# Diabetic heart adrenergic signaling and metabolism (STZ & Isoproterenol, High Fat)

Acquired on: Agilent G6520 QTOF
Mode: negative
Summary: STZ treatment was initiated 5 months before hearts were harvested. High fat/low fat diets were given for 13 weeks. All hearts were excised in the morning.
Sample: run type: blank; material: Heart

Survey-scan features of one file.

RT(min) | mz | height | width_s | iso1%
3.53 | 427.361 | 3.3e3 | 15 | 32
3.53 | 395.335 | 2.4e3 | 12 | -
3.53 | 341.251 | 2.3e3 | 8 | -
3.53 | 888.539 | 1.8e3 | 18 | -
3.53 | 789.500 | 1.7e3 | 11 | -
3.53 | 349.258 | 1.5e3 | 6 | -
3.53 | 285.086 | 1.4e3 | 15 | -
3.55 | 423.365 | 4.6e3 | 18 | 34
3.55 | 291.219 | 2.4e3 | 11 | -
3.55 | 312.285 | 2.2e3 | 12 | -
3.55 | 381.321 | 1.6e3 | 14 | -
3.56 | 293.233 | 4.4e3 | 7 | -
3.56 | 398.340 | 4.3e3 | 7 | -
3.56 | 335.280 | 3.0e3 | 11 | -
3.56 | 106.036 | 2.5e3 | 11 | -
3.56 | 387.310 | 2.1e3 | 7 | -
3.58 | 365.219 | 4.1e3 | 6 | 34
3.58 | 434.312 | 2.7e3 | 9 | -
3.58 | 105.028 | 2.1e3 | 9 | -
3.58 | 385.315 | 2.1e3 | 13 | -
3.58 | 383.324 | 2.0e3 | 7 | -
3.58 | 325.262 | 1.9e3 | 10 | -
3.58 | 887.533 | 1.6e3 | 8 | -
3.60 | 433.342 | 2.8e3 | 19 | -
3.60 | 432.294 | 2.1e3 | 9 | -
3.60 | 443.285 | 2.1e3 | 9 | -
3.60 | 225.212 | 1.9e3 | 9 | -
3.60 | 875.531 | 1.6e3 | 13 | -
3.60 | 151.051 | 1.6e3 | 19 | -
3.60 | 601.434 | 1.5e3 | 6 | -
3.61 | 361.222 | 5.8e3 | 8 | 29
3.61 | 339.193 | 5.7e3 | 13 | -
3.61 | 321.228 | 4.9e3 | 13 | 28
3.61 | 581.433 | 4.6e3 | 9 | -
3.61 | 375.211 | 4.5e3 | 12 | 32
3.61 | 244.957 | 3.1e3 | 7 | -
3.61 | 432.298 | 2.3e3 | 7 | -
3.61 | 442.379 | 2.0e3 | 15 | -
3.61 | 440.364 | 1.9e3 | 20 | -
3.61 | 225.210 | 1.8e3 | 10 | -
3.61 | 1093.888 | 1.7e3 | 7 | 66
3.63 | 375.215 | 4.1e3 | 8 | 35
3.63 | 969.768 | 3.8e3 | 10 | 52
3.63 | 967.752 | 2.2e3 | 10 | 56
3.63 | 889.546 | 2.1e3 | 12 | 86
3.63 | 774.541 | 2.1e3 | 19 | 47
3.63 | 411.172 | 1.8e3 | 15 | -
3.63 | 979.755 | 1.8e3 | 13 | 66
3.65 | 981.769 | 5.1e3 | 11 | 68
3.65 | 242.985 | 3.4e3 | 6 | -
3.65 | 341.196 | 3.1e3 | 10 | -
3.65 | 323.246 | 2.2e3 | 8 | -
3.65 | 223.000 | 2.0e3 | 9 | -
3.65 | 1067.871 | 1.6e3 | 13 | 72
3.65 | 418.276 | 1.5e3 | 11 | -
3.65 | 261.209 | 1.4e3 | 7 | -
3.66 | 463.310 | 4.6e3 | 12 | 29
3.66 | 587.480 | 2.9e3 | 9 | 46
3.66 | 457.267 | 2.2e3 | 10 | -
3.66 | 1010.747 | 2.0e3 | 13 | 66
3.66 | 1058.745 | 1.7e3 | 13 | 75
3.68 | 439.362 | 5.8e3 | 18 | -
3.68 | 287.011 | 4.5e3 | 8 | -
3.68 | 559.449 | 4.5e3 | 8 | 41
3.68 | 143.029 | 3.0e3 | 16 | -
3.68 | 1008.734 | 2.0e3 | 7 | -
3.68 | 373.215 | 1.8e3 | 7 | -
3.68 | 443.196 | 1.6e3 | 8 | -
3.70 | 557.435 | 4.5e3 | 8 | 40
3.70 | 204.989 | 3.5e3 | 5 | -
3.70 | 135.037 | 3.3e3 | 11 | -
3.70 | 379.233 | 3.1e3 | 6 | -
3.70 | 371.264 | 1.6e3 | 11 | -
3.70 | 372.294 | 1.5e3 | 10 | -
3.71 | 265.206 | 4.9e3 | 13 | -
3.71 | 561.465 | 2.8e3 | 8 | 48
3.71 | 1060.761 | 2.3e3 | 14 | 67
3.71 | 1034.748 | 2.2e3 | 15 | 63
3.71 | 313.194 | 2.1e3 | 5 | -
3.71 | 297.128 | 1.4e3 | 6 | -
3.73 | 181.057 | 4.3e3 | 7 | -
3.73 | 533.435 | 4.2e3 | 7 | -
3.73 | 237.210 | 3.0e3 | 7 | -
3.73 | 394.280 | 2.5e3 | 5 | -
3.73 | 481.300 | 1.6e3 | 9 | -
3.73 | 335.206 | 1.4e3 | 11 | -
3.75 | 957.772 | 6.1e3 | 8 | 49
3.75 | 1093.955 | 3.6e3 | 8 | 34
3.75 | 467.300 | 3.6e3 | 9 | 38
3.75 | 455.357 | 3.0e3 | 12 | 36
3.75 | 766.483 | 2.2e3 | 21 | -
3.75 | 408.293 | 2.0e3 | 9 | -
3.75 | 347.242 | 1.9e3 | 10 | -
3.75 | 531.421 | 1.6e3 | 6 | -
3.75 | 750.528 | 1.5e3 | 11 | 65
3.75 | 307.081 | 1.4e3 | 6 | -
3.76 | 278.903 | 2.1e3 | 7 | -
3.76 | 1174.184 | 2.0e3 | 10 | 39
3.78 | 161.036 | 2.7e3 | 66 | -
3.78 | 765.488 | 2.6e3 | 14 | -
